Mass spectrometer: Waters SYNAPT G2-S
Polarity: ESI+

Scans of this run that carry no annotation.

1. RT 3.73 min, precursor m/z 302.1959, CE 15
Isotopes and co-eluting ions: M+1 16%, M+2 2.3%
very strong (50-100%): 302.1917 | strong (20-50%): 130.0638, 173.0928 | medium (5-20%): 113.9849, 118.0646, 144.8666, 161.0298, 172.9663, 173.9835, 175.0421, 188.0694, 190.0573, 191.1013, 197.0627, 209.8740, 214.0743, 227.8844, 272.0465

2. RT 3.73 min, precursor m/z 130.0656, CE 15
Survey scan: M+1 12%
very strong (50-100%): 130.0639, 130.0683 | strong (20-50%): 107.4149

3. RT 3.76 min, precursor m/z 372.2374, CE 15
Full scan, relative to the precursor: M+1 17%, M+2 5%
very strong (50-100%): 372.2378 | strong (20-50%): 144.1026, 188.0992, 247.8050, 298.1799, 352.4120 | medium (5-20%): 103.0540, 197.1158, 213.0718, 246.0001, 249.7717, 272.8341, 273.9748, 310.0802, 311.7711, 319.8663, 332.0413, 333.0218

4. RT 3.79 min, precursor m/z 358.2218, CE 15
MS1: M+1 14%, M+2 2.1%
very strong (50-100%): 183.0999, 200.0396, 244.0262 | strong (20-50%): 108.0895, 154.0195, 158.0596, 175.8758, 186.0115, 198.0267, 198.1049, 216.0103, 227.9925, 234.9484, 270.0372, 317.1641 | medium (5-20%): 145.0680, 248.9600, 342.1288

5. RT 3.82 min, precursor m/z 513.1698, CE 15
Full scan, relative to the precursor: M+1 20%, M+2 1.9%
very strong (50-100%): 105.0703, 120.9726, 177.0006, 203.1139, 218.0093, 240.0113, 262.0827, 287.0233, 310.9832, 311.0835, 312.0992, 321.0411, 337.0378, 337.1013, 340.7575, 341.1751, 367.0492, 469.1002

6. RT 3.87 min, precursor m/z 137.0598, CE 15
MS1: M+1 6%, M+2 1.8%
very strong (50-100%): 132.3768

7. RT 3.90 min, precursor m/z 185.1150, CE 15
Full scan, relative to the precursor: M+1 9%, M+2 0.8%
very strong (50-100%): 100.8961, 125.8339, 129.8736, 133.9329, 135.8213, 152.8269, 165.8375, 172.2080 | strong (20-50%): 102.9532, 106.0128, 110.9763, 116.1447, 123.9254, 128.0276, 128.0580, 145.0635, 171.0751, 176.9847

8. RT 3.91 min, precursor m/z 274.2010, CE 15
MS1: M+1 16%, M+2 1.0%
very strong (50-100%): 132.9029, 147.0426, 150.9153, 161.0573, 161.1796, 167.9152, 168.9827, 171.8592, 189.0902, 249.0938 | strong (20-50%): 116.0488, 133.9101, 139.0856, 150.9210, 157.0663, 158.0731, 191.0715, 269.1567

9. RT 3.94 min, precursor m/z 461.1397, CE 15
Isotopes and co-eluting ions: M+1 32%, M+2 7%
very strong (50-100%): 217.0859, 285.1059, 287.0890, 287.1261, 309.8665, 413.1955 | strong (20-50%): 135.0837, 147.1186, 203.0676, 225.0395, 240.2203, 269.9658, 271.9160, 286.1433, 286.1947, 299.0605, 303.0916, 328.0549

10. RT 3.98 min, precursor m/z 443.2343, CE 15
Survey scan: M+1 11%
very strong (50-100%): 443.2328 | medium (5-20%): 165.0535, 207.1013, 225.0771, 283.0993, 325.1479, 341.0827, 419.7342 | weak (0-5%): 172.0449, 179.1535, 195.0272, 221.1184, 229.0821, 235.0523, 245.1164, 289.1231, 300.9289, 344.2957

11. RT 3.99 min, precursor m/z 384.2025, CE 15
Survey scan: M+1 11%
very strong (50-100%): 143.0525, 183.0458, 264.0060, 275.1266, 297.0760, 384.1991 | strong (20-50%): 125.0237, 162.0576, 193.1077, 209.1146, 238.8365, 253.1188, 299.7861, 301.0374, 306.0592, 314.0115, 329.8185, 384.2054

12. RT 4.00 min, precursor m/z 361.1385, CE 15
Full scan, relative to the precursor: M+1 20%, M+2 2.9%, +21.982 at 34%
very strong (50-100%): 121.0648, 137.0571, 158.1057, 186.1578, 199.0860, 213.1639, 258.0628, 261.1107, 300.1476 | strong (20-50%): 109.9828, 169.0921, 172.1205, 180.1359, 182.0151, 223.1216, 249.8678, 303.1634, 307.1677

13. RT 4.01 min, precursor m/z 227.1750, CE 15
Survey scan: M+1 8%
very strong (50-100%): 150.9131, 151.9164, 156.8887, 167.9190, 185.8789, 208.1411 | strong (20-50%): 128.0600, 139.0542, 141.0695, 143.0736, 159.9293, 163.0440, 169.0850, 181.1019, 201.0249, 202.0770, 212.0677, 214.2646

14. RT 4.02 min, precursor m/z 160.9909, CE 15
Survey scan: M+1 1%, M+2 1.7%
very strong (50-100%): 103.0063, 124.0239, 132.0438, 144.0436 | strong (20-50%): 115.0550, 129.0686, 150.0256

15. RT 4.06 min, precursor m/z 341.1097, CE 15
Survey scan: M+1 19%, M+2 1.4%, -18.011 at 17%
very strong (50-100%): 105.0676, 118.0433, 148.0246, 195.0889, 219.1093, 230.9623, 242.8443, 303.7535, 341.1051 | strong (20-50%): 116.0582, 150.0576, 177.0196, 212.0424, 214.1900, 240.8865, 251.0629, 309.1365, 313.6802

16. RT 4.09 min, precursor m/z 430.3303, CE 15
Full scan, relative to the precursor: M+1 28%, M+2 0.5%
very strong (50-100%): 430.3304 | medium (5-20%): 196.0188 | weak (0-5%): 125.0965, 127.0933, 154.0753, 178.0056, 182.0048, 196.9439, 210.1150, 225.0182, 242.0313, 243.0284, 307.0925, 315.0532, 318.2005, 366.1099, 378.3833, 389.0775

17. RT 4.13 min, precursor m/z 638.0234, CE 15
very strong (50-100%): 145.0609, 214.0823, 285.1521, 543.3232, 613.3755 | strong (20-50%): 175.1199, 183.1473, 226.0818, 232.0947, 259.1396, 276.1678, 600.3066, 613.8707, 632.0187, 638.0323 | medium (5-20%): 456.7268, 487.3007, 544.3330

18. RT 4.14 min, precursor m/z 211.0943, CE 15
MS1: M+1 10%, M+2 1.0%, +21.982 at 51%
very strong (50-100%): 124.9925 | strong (20-50%): 104.9593, 118.9199, 136.0176, 142.0777, 166.0324, 184.9906, 200.0485 | medium (5-20%): 113.9617, 131.0855, 168.0398

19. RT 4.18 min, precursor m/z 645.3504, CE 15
very strong (50-100%): 645.3523 | medium (5-20%): 112.0872, 240.1019, 318.8846, 331.8438, 344.0638, 405.0836, 437.2120, 519.8816, 617.8271, 621.6605, 625.3250, 636.0220, 639.6708 | weak (0-5%): 144.0727, 332.2414, 369.6545, 595.8381

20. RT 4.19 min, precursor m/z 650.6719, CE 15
very strong (50-100%): 576.3094, 616.3159, 634.7247, 640.6707, 641.0051, 650.6685 | strong (20-50%): 175.1205, 345.1638, 436.1516, 449.2320, 497.5771, 538.3486, 572.7997, 580.9779, 611.9501, 640.9933, 641.3383, 646.3562

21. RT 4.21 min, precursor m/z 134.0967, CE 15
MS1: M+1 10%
very strong (50-100%): 118.8231

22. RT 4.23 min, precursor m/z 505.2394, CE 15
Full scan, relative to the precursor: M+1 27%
very strong (50-100%): 505.2402 | medium (5-20%): 185.0418, 343.1904 | weak (0-5%): 169.1008, 256.0462, 283.1978, 327.0821, 343.1792, 344.1917, 345.3433, 352.1636, 369.0693, 409.7534, 438.9501, 445.3168, 450.2521, 457.3323, 479.5291

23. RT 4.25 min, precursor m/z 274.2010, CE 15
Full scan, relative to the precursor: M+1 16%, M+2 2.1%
very strong (50-100%): 131.0701, 131.0840, 195.9148, 236.9617 | strong (20-50%): 112.8852, 129.1083, 132.9055, 135.0634, 141.0695, 145.1035, 147.0027, 148.0087, 150.9183, 185.0589, 214.0149, 223.0987, 241.7580, 269.1007

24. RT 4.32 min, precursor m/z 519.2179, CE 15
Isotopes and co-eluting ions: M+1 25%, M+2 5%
very strong (50-100%): 343.1862, 519.2175 | strong (20-50%): 344.1906 | medium (5-20%): 199.0218, 386.7411

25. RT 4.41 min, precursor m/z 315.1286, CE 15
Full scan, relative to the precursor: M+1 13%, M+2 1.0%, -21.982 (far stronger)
very strong (50-100%): 115.9921, 146.9872, 147.1191, 151.9647, 154.9970, 169.0650, 170.0677, 171.0920, 197.0104, 207.0261, 209.8720, 225.1322, 236.9264, 252.1425, 255.1255, 273.0761, 299.2021, 299.9157

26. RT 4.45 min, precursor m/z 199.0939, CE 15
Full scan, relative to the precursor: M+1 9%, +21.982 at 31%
very strong (50-100%): 115.0544, 128.0646, 137.0590, 139.1011, 154.9864, 160.9881, 188.0409, 188.0973 | strong (20-50%): 105.9925, 112.9645, 113.0181, 115.0632, 116.9286, 117.0716, 125.0554, 136.0213, 158.0044, 174.1093

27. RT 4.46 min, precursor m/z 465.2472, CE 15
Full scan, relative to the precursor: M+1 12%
very strong (50-100%): 465.2490 | medium (5-20%): 246.1128, 262.1231, 289.0547, 289.0811, 289.1102, 290.1403, 293.1748, 343.1560 | weak (0-5%): 113.0271, 119.0842, 153.0197, 209.0826, 230.0876, 289.0687, 295.0899, 418.3337, 431.1713

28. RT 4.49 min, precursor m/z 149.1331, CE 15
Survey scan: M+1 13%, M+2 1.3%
very strong (50-100%): 105.0319

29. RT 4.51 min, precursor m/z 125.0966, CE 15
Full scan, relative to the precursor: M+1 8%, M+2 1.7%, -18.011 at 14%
very strong (50-100%): 101.9923, 108.0710, 112.9594, 115.0268, 122.0033 | strong (20-50%): 122.9284

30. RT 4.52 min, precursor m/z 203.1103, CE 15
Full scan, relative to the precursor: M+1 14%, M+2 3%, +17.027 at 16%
very strong (50-100%): 105.0362, 115.0549, 129.0709, 131.0474, 132.0427, 158.1034, 159.9942, 163.0357, 165.0706, 179.0462 | strong (20-50%): 151.8634, 173.1316, 187.1010
